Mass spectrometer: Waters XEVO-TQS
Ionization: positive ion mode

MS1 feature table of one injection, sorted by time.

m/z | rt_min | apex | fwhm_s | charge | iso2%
145.003 | 6.90 | 1.4e7 | 54 | - | -
666.208 | 6.90 | 1.4e7 | 17 | - | -
402.227 | 6.92 | 1.5e7 | 62 | - | -
357.097 | 6.94 | 1.4e7 | 17 | - | -
339.429 | 6.95 | 1.4e7 | 10 | - | -
145.067 | 6.95 | 1.3e7 | 8 | - | -
445.949 | 6.97 | 1.5e7 | 52 | - | -
446.269 | 6.99 | 1.3e7 | 8 | - | -
268.498 | 6.99 | 1.3e7 | 7 | - | -
446.205 | 6.99 | 1.3e7 | 11 | - | -
430.521 | 7.01 | 1.4e7 | 12 | - | -
666.272 | 7.01 | 1.4e7 | 11 | - | -
621.786 | 7.01 | 1.3e7 | 23 | - | -
489.989 | 7.03 | 1.5e7 | 46 | - | -
402.419 | 7.04 | 1.4e7 | 14 | - | -
402.163 | 7.08 | 1.4e7 | 70 | - | -
430.393 | 7.08 | 1.4e7 | 35 | - | -
761.195 | 7.08 | 1.4e7 | 7 | - | -
666.400 | 7.08 | 1.3e7 | 8 | - | -
751.210 | 7.10 | 1.3e7 | 13 | - | -
402.355 | 7.12 | 1.6e7 | 42 | - | -
750.634 | 7.12 | 1.5e7 | 44 | - | -
446.141 | 7.12 | 1.5e7 | 24 | - | -
710.118 | 7.12 | 1.3e7 | 23 | - | -
430.457 | 7.15 | 1.5e7 | 12 | - | -
798.703 | 7.17 | 1.5e7 | 13 | - | -
709.925 | 7.19 | 1.3e7 | 11 | - | -
402.099 | 7.21 | 1.5e7 | 16 | - | -
710.182 | 7.21 | 1.4e7 | 29 | - | -
710.054 | 7.21 | 1.4e7 | 21 | - | -
251.277 | 7.25 | 1.4e7 | 7 | - | -
180.535 | 7.25 | 1.4e7 | 8 | - | -
240.522 | 7.25 | 1.3e7 | 12 | - | -
665.824 | 7.26 | 1.3e7 | 10 | - | -
622.426 | 7.28 | 1.5e7 | 34 | - | -
751.274 | 7.30 | 1.5e7 | 12 | - | -
750.570 | 7.32 | 1.4e7 | 22 | - | -
621.786 | 7.34 | 1.4e7 | 7 | - | -
344.038 | 7.39 | 1.4e7 | 29 | - | -
144.683 | 7.39 | 1.2e7 | 9 | - | -
343.654 | 7.41 | 1.5e7 | 79 | - | -
430.714 | 7.41 | 1.4e7 | 9 | - | -
622.490 | 7.43 | 1.4e7 | 9 | - | -
445.885 | 7.45 | 1.4e7 | 20 | - | -
430.521 | 7.45 | 1.4e7 | 8 | - | -
710.118 | 7.50 | 1.5e7 | 5 | - | -
709.925 | 7.50 | 1.3e7 | 9 | - | -
445.949 | 7.54 | 1.5e7 | 35 | - | -
342.181 | 7.55 | 1.6e7 | 31 | - | -
343.846 | 7.55 | 1.6e7 | 99 | - | -
709.990 | 7.55 | 1.5e7 | 20 | - | -
489.733 | 7.55 | 1.3e7 | 8 | - | -
446.333 | 7.55 | 1.3e7 | 10 | - | -
751.146 | 7.57 | 1.6e7 | 72 | - | -
754.218 | 7.57 | 1.4e7 | 19 | - | -
402.099 | 7.59 | 1.6e7 | 13 | - | -
751.210 | 7.59 | 1.4e7 | 19 | - | -
686.243 | 7.59 | 1.3e7 | 7 | - | -
402.035 | 7.61 | 1.4e7 | 17 | - | -
343.590 | 7.63 | 1.4e7 | 50 | - | -
751.274 | 7.63 | 1.4e7 | 16 | - | -
430.393 | 7.65 | 1.5e7 | 13 | - | -
430.457 | 7.65 | 1.4e7 | 15 | - | -
340.133 | 7.66 | 1.5e7 | 34 | - | -
666.400 | 7.68 | 1.6e7 | 109 | - | -
327.010 | 7.68 | 1.5e7 | 22 | - | -
761.003 | 7.68 | 1.4e7 | 14 | - | -
149.868 | 7.72 | 1.6e7 | 5 | - | -
326.754 | 7.72 | 1.5e7 | 44 | - | -
402.163 | 7.72 | 1.3e7 | 7 | - | -
430.521 | 7.74 | 1.4e7 | 8 | - | -
754.282 | 7.74 | 1.3e7 | 12 | - | -
235.592 | 7.75 | 1.4e7 | 7 | - | -
344.102 | 7.77 | 1.6e7 | 8 | - | -
149.996 | 7.79 | 1.5e7 | 11 | - | -
761.067 | 7.79 | 1.3e7 | 9 | - | -
710.310 | 7.81 | 1.5e7 | 34 | - | -
322.849 | 7.83 | 1.6e7 | 62 | - | -
446.205 | 7.83 | 1.5e7 | 36 | - | -
358.377 | 7.85 | 1.4e7 | 10 | - | -
239.882 | 7.85 | 1.4e7 | 17 | - | -
754.154 | 7.85 | 1.4e7 | 11 | - | -
459.775 | 7.85 | 1.3e7 | 9 | - | -
750.698 | 7.86 | 1.6e7 | 101 | - | -
622.490 | 7.86 | 1.6e7 | 19 | - | -
252.365 | 7.86 | 1.3e7 | 10 | - | -
760.811 | 7.86 | 1.3e7 | 8 | - | -
622.554 | 7.88 | 1.5e7 | 20 | - | -
709.862 | 7.90 | 1.4e7 | 9 | - | -
267.410 | 7.90 | 1.3e7 | 12 | - | -
446.333 | 7.90 | 1.3e7 | 9 | - | -
446.077 | 7.92 | 1.5e7 | 122 | - | -
402.035 | 7.94 | 1.4e7 | 7 | - | -
685.347 | 7.96 | 1.5e7 | 12 | - | -
322.528 | 7.96 | 1.4e7 | 5 | - | -
326.369 | 7.97 | 1.5e7 | 36 | - | -
402.227 | 7.99 | 1.5e7 | 9 | - | -
402.099 | 8.01 | 1.5e7 | 10 | - | -
144.683 | 8.01 | 1.4e7 | 20 | - | -
326.882 | 8.01 | 1.4e7 | 44 | - | -
322.913 | 8.03 | 1.5e7 | 72 | - | -
577.684 | 8.03 | 1.4e7 | 25 | - | -
665.760 | 8.05 | 1.3e7 | 10 | - | -
117.793 | 8.06 | 1.5e7 | 4 | - | -
180.663 | 8.06 | 1.5e7 | 15 | - | -
117.729 | 8.06 | 1.4e7 | 10 | - | -
710.310 | 8.08 | 1.5e7 | 69 | - | -
344.038 | 8.08 | 1.5e7 | 25 | - | -
621.722 | 8.10 | 1.6e7 | 68 | - | -
666.464 | 8.10 | 1.3e7 | 8 | - | -
325.089 | 8.12 | 1.6e7 | 48 | - | -
162.289 | 8.12 | 1.4e7 | 21 | - | -
161.584 | 8.12 | 1.4e7 | 76 | - | -
326.433 | 8.14 | 1.5e7 | 82 | - | -
326.818 | 8.16 | 1.6e7 | 39 | - | -
326.626 | 8.16 | 1.6e7 | 78 | - | -
685.219 | 8.16 | 1.4e7 | 11 | - | -
235.464 | 8.16 | 1.3e7 | 54 | - | -
753.898 | 8.17 | 1.4e7 | 13 | - | -
144.683 | 8.19 | 1.6e7 | 55 | - | -
322.464 | 8.19 | 1.5e7 | 21 | - | -
754.346 | 8.19 | 1.4e7 | 69 | - | -
322.528 | 8.19 | 1.4e7 | 24 | - | -
327.010 | 8.19 | 1.3e7 | 10 | - | -
754.282 | 8.21 | 1.6e7 | 52 | - | -
240.394 | 8.21 | 1.4e7 | 28 | - | -
622.554 | 8.25 | 1.6e7 | 49 | - | -
233.480 | 8.28 | 1.5e7 | 70 | - | -
240.458 | 8.28 | 1.4e7 | 9 | - | -
445.821 | 8.28 | 1.3e7 | 11 | - | -
515.658 | 8.28 | 1.3e7 | 14 | - | -
445.949 | 8.30 | 1.6e7 | 38 | - | -
117.793 | 8.30 | 1.5e7 | 51 | - | -
239.946 | 8.30 | 1.5e7 | 39 | - | -
709.798 | 8.30 | 1.4e7 | 43 | - | -
686.051 | 8.30 | 1.3e7 | 20 | - | -
326.818 | 8.32 | 1.3e7 | 23 | - | -
751.146 | 8.32 | 1.3e7 | 33 | - | -
751.210 | 8.32 | 1.3e7 | 20 | - | -
323.041 | 8.32 | 1.2e7 | 10 | - | -
753.898 | 8.34 | 1.3e7 | 31 | - | -
459.711 | 8.34 | 1.2e7 | 15 | - | -
402.291 | 8.34 | 1.2e7 | 13 | - | -
236.168 | 8.36 | 1.6e7 | 46 | - | -
180.663 | 8.36 | 1.5e7 | 47 | - | -
754.090 | 8.36 | 1.5e7 | 46 | - | -
402.227 | 8.36 | 1.4e7 | 48 | - | -
144.747 | 8.37 | 1.6e7 | 98 | - | -
754.154 | 8.37 | 1.4e7 | 59 | - | -
760.427 | 8.39 | 1.2e7 | 9 | - | -
326.754 | 8.41 | 1.3e7 | 17 | - | -
754.410 | 8.41 | 1.3e7 | 43 | - | -
578.580 | 8.41 | 1.2e7 | 12 | - | -
324.321 | 8.41 | 1.2e7 | 15 | - | -
489.733 | 8.43 | 1.5e7 | 60 | - | -
753.962 | 8.43 | 1.3e7 | 44 | - | -
487.301 | 8.43 | 1.1e7 | 8 | - | -
252.365 | 8.45 | 1.2e7 | 26 | - | -
234.184 | 8.47 | 1.5e7 | 63 | - | -
709.990 | 8.48 | 1.6e7 | 74 | - | -
753.834 | 8.48 | 1.4e7 | 12 | - | -
149.676 | 8.48 | 1.3e7 | 8 | - | -
760.363 | 8.48 | 1.2e7 | 13 | - | -
233.416 | 8.48 | 1.1e7 | 8 | - | -
665.824 | 8.50 | 1.6e7 | 78 | - | -
577.684 | 8.50 | 1.5e7 | 42 | - | -
750.634 | 8.50 | 1.2e7 | 19 | - | -
710.502 | 8.50 | 1.2e7 | 11 | - | -
145.195 | 8.52 | 1.5e7 | 67 | - | -
339.365 | 8.52 | 1.3e7 | 26 | - | -
710.118 | 8.54 | 1.5e7 | 88 | - | -
710.438 | 8.54 | 1.5e7 | 51 | - | -
359.594 | 8.56 | 1.4e7 | 9 | - | -
487.173 | 8.56 | 1.3e7 | 11 | - | -
118.369 | 8.56 | 1.2e7 | 10 | - | -
388.464 | 8.57 | 1.2e7 | 16 | - | -
445.885 | 8.59 | 1.5e7 | 44 | - | -
401.907 | 8.59 | 1.2e7 | 11 | - | -
490.501 | 8.61 | 1.3e7 | 14 | - | -
179.382 | 8.63 | 1.6e7 | 40 | - | -
709.862 | 8.63 | 1.5e7 | 55 | - | -
162.289 | 8.63 | 1.5e7 | 47 | - | -
459.711 | 8.63 | 1.4e7 | 4 | - | -
750.698 | 8.63 | 1.3e7 | 23 | - | -
533.645 | 8.63 | 1.2e7 | 14 | - | -
401.971 | 8.63 | 1.2e7 | 27 | - | -
754.474 | 8.63 | 1.1e7 | 13 | - | -
710.054 | 8.65 | 1.5e7 | 106 | - | -
149.740 | 8.67 | 1.5e7 | 40 | - | -
240.074 | 8.67 | 1.5e7 | 24 | - | -
666.528 | 8.67 | 1.3e7 | 29 | - | -
235.528 | 8.68 | 1.5e7 | 75 | - | -
326.946 | 8.68 | 1.3e7 | 24 | - | -
163.953 | 8.68 | 1.1e7 | 10 | - | -
402.099 | 8.70 | 1.4e7 | 47 | - | -
445.757 | 8.70 | 1.4e7 | 24 | - | -
578.580 | 8.72 | 1.5e7 | 23 | - | -
144.619 | 8.72 | 1.4e7 | 14 | - | -
402.419 | 8.72 | 1.2e7 | 24 | - | -
343.910 | 8.76 | 1.3e7 | 8 | - | -
754.218 | 8.77 | 1.4e7 | 62 | - | -
514.890 | 8.77 | 1.1e7 | 8 | - | -
446.333 | 8.79 | 1.4e7 | 54 | - | -
180.599 | 8.79 | 1.2e7 | 13 | - | -
513.801 | 8.79 | 1.0e7 | 9 | - | -
533.709 | 8.81 | 1.5e7 | 106 | - | -
181.303 | 8.81 | 1.2e7 | 13 | - | -
343.782 | 8.83 | 1.2e7 | 21 | - | -
487.493 | 8.83 | 1.1e7 | 10 | - | -
710.374 | 8.85 | 1.6e7 | 69 | - | -
489.669 | 8.85 | 1.2e7 | 4 | - | -
402.291 | 8.87 | 1.3e7 | 29 | - | -
149.676 | 8.88 | 1.4e7 | 7 | - | -
322.849 | 8.88 | 1.2e7 | 5 | - | -
533.645 | 8.88 | 1.1e7 | 12 | - | -
150.317 | 8.90 | 1.5e7 | 62 | - | -
445.821 | 8.90 | 1.5e7 | 33 | - | -
446.397 | 8.90 | 1.2e7 | 25 | - | -
401.907 | 8.90 | 1.1e7 | 11 | - | -
446.205 | 8.92 | 1.6e7 | 61 | - | -
445.885 | 8.99 | 1.3e7 | 19 | - | -
240.394 | 9.03 | 1.5e7 | 23 | - | -
268.306 | 9.03 | 1.5e7 | 16 | - | -
489.797 | 9.08 | 1.6e7 | 95 | - | -
240.010 | 9.08 | 1.3e7 | 13 | - | -
322.656 | 9.16 | 1.5e7 | 19 | - | -
326.882 | 9.18 | 1.6e7 | 48 | - | -
326.561 | 9.19 | 1.6e7 | 16 | - | -
612.185 | 9.19 | 1.5e7 | 7 | - | -
326.433 | 9.19 | 1.5e7 | 9 | - | -
611.673 | 9.21 | 1.6e7 | 7 | - | -
339.365 | 9.21 | 1.6e7 | 13 | - | -
750.826 | 9.21 | 1.6e7 | 10 | - | -
250.381 | 9.21 | 1.6e7 | 122 | - | -
240.138 | 9.23 | 1.6e7 | 36 | - | -
798.959 | 9.76 | 1.5e7 | 11 | - | -
687.523 | 9.87 | 1.6e7 | 17 | - | -
798.767 | 9.89 | 1.5e7 | 8 | - | -
687.651 | 9.94 | 1.6e7 | 8 | - | -
835.506 | 10.16 | 1.6e7 | 10 | - | -
796.015 | 10.23 | 1.6e7 | 10 | - | -
402.227 | 10.43 | 1.5e7 | 11 | - | -
761.259 | 10.60 | 1.6e7 | 10 | - | -
834.866 | 10.74 | 1.6e7 | 14 | - | -
687.395 | 10.80 | 1.6e7 | 10 | - | -
538.254 | 10.81 | 1.6e7 | 12 | - | -
268.370 | 10.85 | 1.6e7 | 16 | - | -
761.131 | 10.90 | 1.6e7 | 22 | - | -
834.674 | 10.92 | 1.5e7 | 5 | - | -
570.835 | 11.07 | 1.5e7 | 7 | - | -
487.941 | 11.14 | 1.5e7 | 9 | - | -
542.670 | 11.16 | 1.5e7 | 21 | - | -
401.971 | 11.18 | 1.4e7 | 7 | - | -
326.113 | 11.25 | 1.6e7 | 5 | - | -
570.707 | 11.29 | 1.6e7 | 26 | - | -
570.003 | 11.47 | 1.5e7 | 13 | - | -
760.811 | 11.49 | 1.6e7 | 29 | - | -
402.419 | 11.49 | 1.6e7 | 32 | - | -
761.131 | 11.49 | 1.4e7 | 5 | - | -
761.195 | 11.51 | 1.4e7 | 14 | - | -
326.498 | 11.52 | 1.4e7 | 16 | - | -
609.305 | 11.54 | 1.6e7 | 11 | - | -
326.177 | 11.54 | 1.5e7 | 12 | - | -
570.771 | 11.62 | 1.5e7 | 7 | - | -
538.254 | 11.63 | 1.5e7 | 14 | - | -
487.941 | 11.63 | 1.4e7 | 43 | - | -
516.746 | 11.63 | 1.4e7 | 10 | - | -
402.099 | 11.65 | 1.6e7 | 45 | - | -
402.483 | 11.65 | 1.5e7 | 68 | - | -
402.035 | 11.72 | 1.6e7 | 14 | - | -
609.305 | 11.80 | 1.5e7 | 14 | - | -
687.331 | 11.80 | 1.5e7 | 8 | - | -
542.670 | 11.80 | 1.3e7 | 7 | - | -
267.986 | 11.82 | 1.5e7 | 7 | - | -
460.608 | 11.83 | 1.4e7 | 14 | - | -
326.561 | 11.85 | 1.5e7 | 12 | - | -
388.720 | 11.87 | 1.3e7 | 7 | - | -
541.902 | 11.89 | 1.5e7 | 21 | - | -
537.549 | 11.92 | 1.6e7 | 10 | - | -
760.939 | 11.92 | 1.4e7 | 7 | - | -
326.113 | 11.94 | 1.6e7 | 45 | - | -
687.267 | 11.98 | 1.4e7 | 21 | - | -
613.209 | 12.00 | 1.5e7 | 21 | - | -
268.434 | 12.11 | 1.4e7 | 14 | - | -
760.747 | 12.11 | 1.4e7 | 20 | - | -
402.548 | 12.11 | 1.4e7 | 9 | - | -
834.290 | 12.12 | 1.4e7 | 8 | - | -
537.485 | 12.18 | 1.5e7 | 24 | - | -
760.939 | 12.18 | 1.3e7 | 10 | - | -
542.606 | 12.20 | 1.5e7 | 27 | - | -
761.131 | 12.20 | 1.2e7 | 5 | - | -
571.347 | 12.23 | 1.3e7 | 8 | - | -
760.811 | 12.27 | 1.4e7 | 23 | - | -
570.003 | 12.31 | 1.5e7 | 46 | - | -
401.843 | 12.31 | 1.3e7 | 11 | - | -
267.986 | 12.33 | 1.3e7 | 10 | - | -
542.670 | 12.33 | 1.3e7 | 9 | - | -
326.049 | 12.34 | 1.4e7 | 9 | - | -
402.035 | 12.36 | 1.5e7 | 36 | - | -
326.498 | 12.38 | 1.6e7 | 27 | - | -
488.005 | 12.40 | 1.3e7 | 10 | - | -
268.498 | 12.42 | 1.3e7 | 8 | - | -
834.354 | 12.43 | 1.5e7 | 29 | - | -
487.941 | 12.43 | 1.3e7 | 19 | - | -
760.939 | 12.45 | 1.4e7 | 13 | - | -
760.747 | 12.47 | 1.5e7 | 43 | - | -
612.761 | 12.51 | 1.4e7 | 13 | - | -
761.003 | 12.51 | 1.4e7 | 8 | - | -
570.771 | 12.54 | 1.4e7 | 21 | - | -
613.017 | 12.54 | 1.4e7 | 15 | - | -
516.746 | 12.56 | 1.4e7 | 7 | - | -
541.902 | 12.60 | 1.6e7 | 55 | - | -
834.290 | 12.62 | 1.5e7 | 28 | - | -
268.434 | 12.62 | 1.5e7 | 25 | - | -
331.555 | 12.63 | 1.5e7 | 10 | - | -
326.049 | 12.63 | 1.5e7 | 49 | - | -
687.267 | 12.63 | 1.5e7 | 14 | - | -
401.971 | 12.65 | 1.4e7 | 36 | - | -
761.067 | 12.71 | 1.4e7 | 28 | - | -
760.875 | 12.78 | 1.6e7 | 54 | - | -
180.791 | 12.78 | 1.3e7 | 9 | - | -
760.683 | 12.82 | 1.5e7 | 117 | - | -
761.003 | 12.83 | 1.4e7 | 25 | - | -
487.941 | 12.87 | 1.4e7 | 39 | - | -
569.939 | 12.87 | 1.3e7 | 14 | - | -
326.561 | 12.89 | 1.5e7 | 45 | - | -
267.922 | 12.89 | 1.4e7 | 20 | - | -
326.113 | 12.91 | 1.5e7 | 45 | - | -
537.037 | 12.91 | 1.4e7 | 10 | - | -
268.434 | 12.93 | 1.6e7 | 51 | - | -
536.909 | 12.94 | 1.3e7 | 8 | - | -
834.354 | 12.96 | 1.4e7 | 61 | - | -
536.525 | 12.96 | 1.3e7 | 5 | - | -
488.389 | 12.98 | 1.2e7 | 11 | - | -
542.670 | 13.00 | 1.3e7 | 10 | - | -
535.437 | 13.05 | 1.6e7 | 13 | - | -
612.569 | 13.09 | 1.3e7 | 5 | - | -
267.986 | 13.11 | 1.5e7 | 36 | - | -
388.720 | 13.11 | 1.4e7 | 30 | - | -
570.835 | 13.11 | 1.4e7 | 10 | - | -
761.131 | 13.11 | 1.4e7 | 10 | - | -
401.907 | 13.14 | 1.3e7 | 9 | - | -
570.771 | 13.16 | 1.6e7 | 33 | - | -
268.498 | 13.16 | 1.3e7 | 21 | - | -
181.239 | 13.29 | 1.5e7 | 20 | - | -
349.223 | 13.31 | 1.3e7 | 20 | - | -
612.505 | 13.36 | 1.5e7 | 16 | - | -
760.747 | 13.38 | 1.5e7 | 19 | - | -
761.003 | 13.44 | 1.4e7 | 37 | - | -
401.907 | 13.45 | 1.6e7 | 34 | - | -
571.283 | 13.45 | 1.2e7 | 10 | - | -
541.902 | 13.49 | 1.6e7 | 54 | - | -
488.389 | 13.53 | 1.3e7 | 7 | - | -
535.437 | 13.56 | 1.4e7 | 8 | - | -
326.561 | 13.58 | 1.6e7 | 22 | - | -
570.771 | 13.58 | 1.4e7 | 24 | - | -
388.720 | 13.60 | 1.4e7 | 14 | - | -
240.586 | 13.67 | 1.6e7 | 68 | - | -
761.067 | 13.67 | 1.5e7 | 23 | - | -
761.131 | 13.67 | 1.4e7 | 28 | - | -
834.290 | 13.69 | 1.5e7 | 66 | - | -
268.434 | 13.69 | 1.4e7 | 7 | - | -
516.746 | 13.69 | 1.3e7 | 10 | - | -
542.670 | 13.76 | 1.5e7 | 67 | - | -
362.794 | 13.84 | 1.3e7 | 14 | - | -
402.548 | 13.87 | 1.6e7 | 26 | - | -
180.663 | 13.89 | 1.3e7 | 23 | - | -
536.397 | 13.95 | 1.4e7 | 10 | - | -
388.720 | 13.95 | 1.4e7 | 13 | - | -
181.239 | 14.00 | 1.5e7 | 43 | - | -
834.354 | 14.02 | 1.3e7 | 12 | - | -
268.498 | 14.04 | 1.3e7 | 22 | - | -
569.939 | 14.05 | 1.4e7 | 10 | - | -
180.727 | 14.09 | 1.4e7 | 13 | - | -
761.003 | 14.11 | 1.6e7 | 60 | - | -
401.907 | 14.11 | 1.4e7 | 5 | - | -
612.505 | 14.13 | 1.6e7 | 14 | - | -
488.069 | 14.13 | 1.4e7 | 11 | - | -
349.223 | 14.16 | 1.3e7 | 12 | - | -
349.095 | 14.18 | 1.3e7 | 12 | - | -
488.453 | 14.20 | 1.5e7 | 9 | - | -
761.067 | 14.22 | 1.4e7 | 10 | - | -
305.692 | 14.27 | 1.3e7 | 15 | - | -
349.287 | 14.27 | 1.2e7 | 15 | - | -
488.005 | 14.31 | 1.6e7 | 28 | - | -
834.354 | 14.33 | 1.3e7 | 21 | - | -
516.746 | 14.40 | 1.5e7 | 42 | - | -
349.031 | 14.42 | 1.5e7 | 7 | - | -
460.672 | 14.42 | 1.3e7 | 7 | - | -
831.346 | 14.44 | 1.3e7 | 7 | - | -
401.907 | 14.46 | 1.4e7 | 29 | - | -
834.418 | 14.46 | 1.3e7 | 9 | - | -
402.548 | 14.46 | 1.2e7 | 15 | - | -
325.985 | 14.49 | 1.2e7 | 16 | - | -
331.555 | 14.51 | 1.6e7 | 23 | - | -
388.720 | 14.51 | 1.6e7 | 10 | - | -
536.397 | 14.51 | 1.5e7 | 12 | - | -
569.939 | 14.51 | 1.3e7 | 7 | - | -
571.347 | 14.58 | 1.2e7 | 10 | - | -
349.287 | 14.60 | 1.3e7 | 12 | - | -
761.131 | 14.64 | 1.2e7 | 8 | - | -
349.223 | 14.67 | 1.4e7 | 13 | - | -
180.855 | 14.71 | 1.3e7 | 14 | - | -
240.586 | 14.75 | 1.5e7 | 13 | - | -
388.720 | 14.82 | 1.4e7 | 5 | - | -
535.437 | 14.82 | 1.2e7 | 8 | - | -
